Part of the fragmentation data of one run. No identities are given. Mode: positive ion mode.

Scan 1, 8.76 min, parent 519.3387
519.339 100
227.203 34
517.372 22
517.334 17
190.902 14
208.912 9
501.317 9
402.707 9
168.918 8
503.312 8
228.210 7
516.352 7
399.247 6
164.917 6
353.205 6
167.059 6
191.169 6
255.227 6

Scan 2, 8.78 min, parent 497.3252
497.326 100
227.202 26
495.578 23
87.043 16
251.076 14
265.156 14
494.559 13
207.049 13
495.459 12
98.964 11
288.179 11
330.978 9
233.062 9
365.253 8
277.089 8
343.235 8
409.183 8
382.729 8

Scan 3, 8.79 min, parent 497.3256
497.324 100
227.206 22
494.565 19
409.294 10
495.565 10
495.532 10
98.984 10
207.056 9
287.170 9
495.300 7
309.689 7
462.280 6
87.045 6
140.068 6
265.157 6
365.147 6
203.106 5
279.181 5

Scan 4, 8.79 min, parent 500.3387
497.830 100
497.320 43
500.343 42
498.329 30
227.199 26
365.246 20
457.283 18
277.095 17
498.234 17
383.218 16
252.087 13
321.122 13
251.083 13
343.735 12
163.028 11
139.049 11
305.799 11
309.182 10

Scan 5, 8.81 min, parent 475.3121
475.314 100
473.329 40
227.204 30
472.328 20
174.080 17
197.018 14
252.073 14
98.984 13
228.209 13
348.153 13
365.141 13
387.757 12
175.083 12
321.124 12
277.084 10
307.094 10
233.071 10
365.744 10

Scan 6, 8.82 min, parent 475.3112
475.314 100
227.200 28
287.176 15
98.985 12
174.072 11
161.063 9
473.312 9
277.093 8
265.159 8
189.046 7
427.779 6
198.008 6
310.707 6
473.271 5
472.413 5
433.298 4
459.281 4
472.340 4

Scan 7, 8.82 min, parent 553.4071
553.411 100
550.635 19
133.084 10
228.203 9
551.317 9
262.272 9
265.181 8
512.974 8
551.710 7
551.507 7
479.761 7
101.095 6
331.154 6
536.183 6
486.939 6
516.431 6
203.129 6
334.922 6

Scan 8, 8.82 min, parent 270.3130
270.316 100
250.151 6
194.912 5
123.083 5
96.088 4
100.079 4
255.113 4
260.947 4
182.099 4
224.109 4
206.884 3
178.865 3
151.095 3
205.899 3
156.014 3
247.049 2

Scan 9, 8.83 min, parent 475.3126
475.313 100
227.202 36
473.312 27
98.984 18
251.089 13
233.071 10
472.327 10
277.090 9
228.211 9
207.052 9
437.361 8
288.175 7
473.255 7
201.985 7
240.210 7
178.049 6
455.700 6
173.051 5

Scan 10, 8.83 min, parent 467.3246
465.261 100
135.120 75
347.228 66
228.206 59
273.256 55
464.400 52
267.150 51
218.088 49
324.272 49
420.411 44
83.085 42
424.345 41
236.230 39
450.343 38
279.697 37
451.458 37
201.165 35
261.881 35

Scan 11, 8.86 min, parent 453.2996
453.302 100
227.201 22
251.080 15
277.093 10
233.070 8
347.166 7
98.983 7
207.045 7
288.179 6
309.180 6
287.160 6
363.120 5
435.376 5
362.204 5
179.125 5
317.184 5
321.126 4
181.061 4

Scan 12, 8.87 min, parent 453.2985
453.300 100
227.203 15
265.164 9
233.066 8
251.079 7
207.057 7
152.061 6
365.144 6
183.084 5
343.231 5
321.119 4
341.681 4
87.046 4
409.173 3
373.017 3
163.029 3
324.242 3
436.351 3

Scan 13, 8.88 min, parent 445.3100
443.330 100
445.304 42
438.235 32
443.295 32
267.177 29
393.191 23
149.136 18
245.103 18
439.399 17
85.103 17
174.907 17
282.825 17
399.235 17
240.884 15
407.194 15
146.069 15
295.134 15
341.235 15

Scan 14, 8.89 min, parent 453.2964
453.295 100
227.201 36
98.983 13
233.068 13
409.268 11
251.077 10
347.153 9
228.202 9
277.091 9
207.057 6
89.065 6
119.105 6
309.183 6
179.063 5
189.027 5
266.155 5
279.180 5
284.816 5

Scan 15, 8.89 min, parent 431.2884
431.288 100
429.283 59
98.983 40
227.201 17
277.100 16
171.016 15
365.152 14
265.159 13
243.147 13
214.879 11
303.023 11
227.167 10
86.097 10
269.795 10
387.329 10
194.989 9
429.368 9
161.067 9

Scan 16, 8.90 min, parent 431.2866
431.287 100
227.200 30
98.985 23
429.283 18
174.075 10
207.054 10
228.201 9
287.174 9
251.085 8
163.029 6
265.155 6
189.049 5
264.852 5
151.156 4
152.056 4
278.100 4
321.115 4
165.165 4

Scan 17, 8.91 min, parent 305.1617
303.142 100
298.914 47
180.107 46
218.992 44
241.201 44
149.131 42
210.917 38
240.281 35
287.131 33
169.054 32
199.161 32
117.070 28
136.063 26
205.103 26
260.052 26
138.902 25
220.906 25
157.046 22

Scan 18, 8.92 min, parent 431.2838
431.283 100
98.986 14
429.301 13
227.203 12
415.250 7
233.066 6
277.093 5
257.161 4
207.053 4
251.078 4
90.977 3
312.291 3
318.181 3
98.949 3
321.712 3
189.046 3
270.322 3
340.200 2

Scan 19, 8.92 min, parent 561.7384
559.376 100
310.311 96
282.281 72
117.091 33
244.160 33
327.339 32
299.314 23
109.074 20
328.343 20
81.033 18
559.516 18
519.313 17
487.335 17
311.314 16
186.123 16
157.102 14
309.326 14
299.240 14

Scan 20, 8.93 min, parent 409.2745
409.276 100
407.194 11
224.978 9
187.027 9
80.951 9
123.117 9
240.006 9
346.711 9
281.720 9
321.134 8
174.060 7
207.061 7
208.114 7
352.137 7
137.097 7
189.011 7
369.362 7
95.016 6

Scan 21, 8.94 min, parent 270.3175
270.318 100
133.097 5
127.107 5
230.859 4
85.104 4
258.926 4
81.036 3
246.954 3
232.930 3

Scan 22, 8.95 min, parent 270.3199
113.130 100
253.108 95
97.101 73
123.118 73
222.905 73
85.101 61
238.166 56
212.917 41

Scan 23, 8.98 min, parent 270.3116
85.100 100
147.122 86
217.037 82
242.934 71
133.104 61
212.245 61
178.888 51
181.159 39
104.069 35
204.923 35

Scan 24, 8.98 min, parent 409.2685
409.274 100
227.199 8
407.180 7
140.061 7
389.264 6
407.281 6
189.041 5
255.234 5
347.153 5
174.066 5
238.967 5
217.197 4
305.047 4
407.309 4
407.228 4
149.128 4
251.080 4
277.079 4

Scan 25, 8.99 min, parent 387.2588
387.255 100
385.283 31
233.066 31
365.151 25
227.199 21
296.167 18
371.223 14
220.928 14
366.095 14
385.214 13
134.962 13
207.062 13
89.062 12
339.338 12
338.205 11
251.071 11
133.084 10
177.112 10

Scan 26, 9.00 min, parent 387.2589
387.259 100
385.256 28
365.147 26
133.086 22
251.079 19
341.193 18
233.064 17
227.199 16
321.118 14
196.081 14
228.199 11
161.067 11
205.153 11
277.098 10
343.234 10
255.242 10
213.106 10
226.171 9

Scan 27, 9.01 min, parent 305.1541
305.157 100
238.917 12
280.926 11
271.068 11
257.073 10
170.056 9
295.213 8
235.953 6
245.177 6
206.039 5
281.909 5

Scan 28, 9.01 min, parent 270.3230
85.101 100
158.189 80
209.875 69
190.901 62
209.114 60
240.918 56
254.206 53
227.860 51
204.894 49
230.247 42

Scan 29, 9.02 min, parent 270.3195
254.239 100
213.194 77
113.136 67
85.089 63
164.980 58
188.878 52
85.104 50
230.957 48
206.888 42
253.162 42
166.125 35
246.924 35
247.950 35

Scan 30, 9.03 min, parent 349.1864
349.181 100
347.136 11
159.830 10
345.149 7
269.127 6
341.076 6
99.080 5
308.815 5
180.869 5
242.031 5
305.841 5
322.868 5
347.020 5
347.166 4
275.103 3

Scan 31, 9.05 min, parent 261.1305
261.131 100
86.099 7
147.081 5
207.097 5
197.028 5
217.149 5
241.863 4
157.101 4
211.011 4
135.026 4
84.959 3
148.019 3
242.154 3
203.084 3

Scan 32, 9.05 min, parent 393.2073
393.210 100
391.160 15
322.258 9
233.023 8
243.056 6
385.220 6
391.320 6
279.854 5
338.738 5
377.312 5
225.060 5
189.060 4
229.099 4
370.266 4
141.069 4
252.129 4
284.257 4
390.727 4

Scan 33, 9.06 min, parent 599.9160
255.229 100
229.003 80
227.200 65
599.924 59
133.089 57
87.046 54
198.996 49
194.995 48
197.011 44
435.283 41
222.147 41
239.098 39
491.318 38
214.986 35
196.973 34
171.142 33
432.282 33
251.055 32

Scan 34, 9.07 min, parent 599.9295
227.205 100
117.091 48
598.416 40
210.988 39
89.061 37
228.999 36
211.215 31
177.173 29
214.991 27
194.990 26
171.137 24
199.075 22
225.044 21
256.242 21
177.109 20
213.007 20
295.247 19
424.320 19

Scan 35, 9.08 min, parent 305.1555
305.158 100
202.900 8
303.136 7
286.087 5
83.021 5
124.085 4
218.910 4
153.034 3
277.147 3
124.119 3
205.193 3
189.041 3
195.872 2
236.136 2
279.043 2
212.232 2
192.884 2
216.995 2

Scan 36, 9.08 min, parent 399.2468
399.246 100
299.160 71
199.071 49
83.088 31
101.099 15
296.296 14
297.061 12
85.101 12
397.354 11
366.997 10
397.238 9
188.929 9
332.904 9
397.190 9
285.020 8
355.206 8
143.008 8
155.127 8

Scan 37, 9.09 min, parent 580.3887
580.391 100
577.401 19
227.205 16
117.091 15
577.913 12
365.246 12
578.389 12
299.309 12
255.226 11
242.197 9
139.105 8
229.132 8
97.063 8
241.106 8
259.851 8
271.134 8
413.149 8
570.501 8

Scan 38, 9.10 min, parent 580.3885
580.393 100
577.905 19
186.126 15
578.407 12
81.032 11
227.196 11
577.409 11
577.372 10
255.231 10
175.131 10
177.115 8
87.039 8
429.276 8
133.081 8
117.090 7
501.320 6
211.208 6
316.695 6

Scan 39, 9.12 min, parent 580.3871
580.387 100
577.383 23
577.906 15
578.414 12
117.091 12
255.235 10
81.031 7
186.125 7
233.175 7
371.249 7
559.552 6
555.726 6
310.313 6
244.169 6
324.279 6
228.208 6
215.147 5
99.084 5

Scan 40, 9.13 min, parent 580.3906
580.388 100
117.092 19
578.416 15
87.048 15
577.375 10
577.873 7
186.131 7
296.251 7
332.203 7
578.358 6
227.201 6
371.242 6
426.300 6
149.023 6
257.241 5
341.321 5
245.172 5
282.277 5

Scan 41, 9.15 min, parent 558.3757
558.374 100
555.865 35
556.360 27
203.128 20
555.378 17
117.091 16
556.528 14
556.406 14
200.865 13
556.480 12
479.301 12
293.202 11
473.997 11
191.063 11
259.120 10
280.688 10
302.251 10
354.267 10

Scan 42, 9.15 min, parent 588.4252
186.128 100
117.090 89
313.201 88
585.468 86
585.871 82
337.268 72
558.025 65
98.108 63
585.390 63
409.261 62
175.136 58
243.940 58
310.309 58
548.855 58
321.144 55
232.164 54
267.174 54
359.139 54

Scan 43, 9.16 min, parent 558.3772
558.375 100
555.372 27
87.044 26
124.086 23
227.200 23
555.872 16
556.424 16
556.362 16
556.514 14
283.265 12
319.249 12
200.110 11
555.431 11
536.843 11
515.323 10
276.931 10
301.271 9
538.438 9

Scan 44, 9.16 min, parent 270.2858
100.125 100
99.117 70
204.902 70
235.962 59
222.910 57
246.954 57
266.854 54
103.075 52
135.949 52
228.230 52
111.080 48
184.893 46
230.136 46
245.954 43
201.135 41

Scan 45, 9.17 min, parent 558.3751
558.376 100
124.087 41
555.373 33
87.044 25
555.877 19
556.390 18
556.355 18
553.623 17
515.313 16
98.983 15
175.128 15
556.435 15
491.313 14
225.108 12
489.261 12
519.318 12
385.219 12
525.271 11

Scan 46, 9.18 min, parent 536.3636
282.278 100
533.357 49
536.365 48
281.295 40
534.361 31
198.908 26
227.201 23
299.311 21
283.028 15
285.004 12
534.544 12
193.110 11
328.184 11
301.190 11
253.225 10
123.119 10
316.056 10
133.103 10

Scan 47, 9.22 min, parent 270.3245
216.085 100
111.118 97
153.092 90
95.088 77
166.155 77
197.051 77
148.080 67
156.007 64
171.082 62
223.933 56
222.905 54
228.134 46
194.866 44
230.144 44

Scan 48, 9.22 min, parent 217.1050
217.105 100
157.057 8
151.979 7
135.045 7
190.029 5

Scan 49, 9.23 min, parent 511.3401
511.342 100
508.541 32
508.568 30
87.045 26
495.410 18
509.818 17
227.213 17
495.371 15
391.153 12
175.081 12
252.158 12
332.203 11
453.215 11
494.887 11
258.008 11
283.832 11
487.329 11
509.172 11

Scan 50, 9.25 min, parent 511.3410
511.337 100
508.549 58
277.109 20
509.545 20
492.496 19
508.335 17
251.085 17
508.597 13
152.063 13
256.263 13
438.358 12
113.133 12
301.182 12
455.179 12
89.061 11
283.171 11
284.305 11
420.330 11

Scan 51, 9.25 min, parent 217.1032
217.104 100
131.915 14
199.086 9
97.062 6
153.068 5

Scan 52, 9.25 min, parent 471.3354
471.329 100
183.105 13
436.317 11
451.353 10
85.061 9
451.394 9
468.296 9
222.858 9
314.779 9
468.382 9
117.069 8
241.151 8
123.113 8
134.039 8
171.144 8
308.146 8
428.019 8
469.379 8

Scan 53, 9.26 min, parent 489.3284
489.330 100
487.361 100
349.779 7
196.086 7
421.223 6
199.067 6
167.039 6
179.134 6
375.698 6
303.718 6
444.217 6
487.436 6
241.110 5
325.031 5
331.208 5
355.217 5
97.064 5
174.869 5

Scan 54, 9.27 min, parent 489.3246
489.327 100
487.358 74
277.096 13
126.044 11
227.199 10
433.310 9
455.057 9
207.049 8
402.273 8
423.802 8
178.943 7
287.167 7
321.239 7
460.774 7
145.016 7
423.288 7
165.053 6
401.252 6

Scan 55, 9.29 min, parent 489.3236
489.326 100
487.361 64
487.331 43
174.076 14
233.067 13
457.407 11
333.197 11
207.036 9
215.058 8
379.183 8
424.747 8
324.209 7
180.879 7
312.305 7
399.194 7
445.791 7
486.380 7
222.086 6

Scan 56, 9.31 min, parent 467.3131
467.312 100
465.233 18
227.194 12
255.224 10
465.189 9
251.084 8
139.052 8
336.166 8
301.183 8
438.297 8
213.220 8
196.083 7
85.102 7
293.189 7
423.784 7
449.215 7
465.275 7
154.057 6

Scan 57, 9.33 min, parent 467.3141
467.312 100
255.230 37
227.198 31
145.020 17
233.083 16
256.232 15
247.072 14
465.343 12
465.224 12
133.094 12
461.153 12
465.017 12
185.956 11
291.247 11
402.433 11
139.050 10
273.166 10
279.167 9

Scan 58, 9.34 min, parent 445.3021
445.303 100
443.333 80
251.082 17
255.236 13
189.046 10
228.206 10
288.176 9
331.697 8
163.028 7
341.204 7
227.206 7
196.082 7
365.141 7
299.157 7
266.070 7
312.065 7
187.026 6
251.032 6

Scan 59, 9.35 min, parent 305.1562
305.158 100
136.931 6
303.143 5
179.107 4
281.908 4
202.893 3
284.188 3
241.926 3
95.051 3
158.999 3
204.130 3
192.900 3
262.108 2
109.068 2
235.067 2
177.027 2
295.116 2

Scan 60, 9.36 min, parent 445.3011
445.303 100
443.331 55
255.233 31
107.968 12
315.722 10
299.174 7
331.205 7
243.145 7
301.675 7
399.228 7
204.920 7
227.199 7
400.231 6
442.836 6
80.947 6
163.034 6
288.178 6
231.108 6

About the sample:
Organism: Homo sapiens
Acquired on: maXis
Study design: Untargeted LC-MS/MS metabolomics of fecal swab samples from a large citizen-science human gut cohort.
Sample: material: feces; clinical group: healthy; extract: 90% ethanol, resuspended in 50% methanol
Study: AmericanGut3K dataset
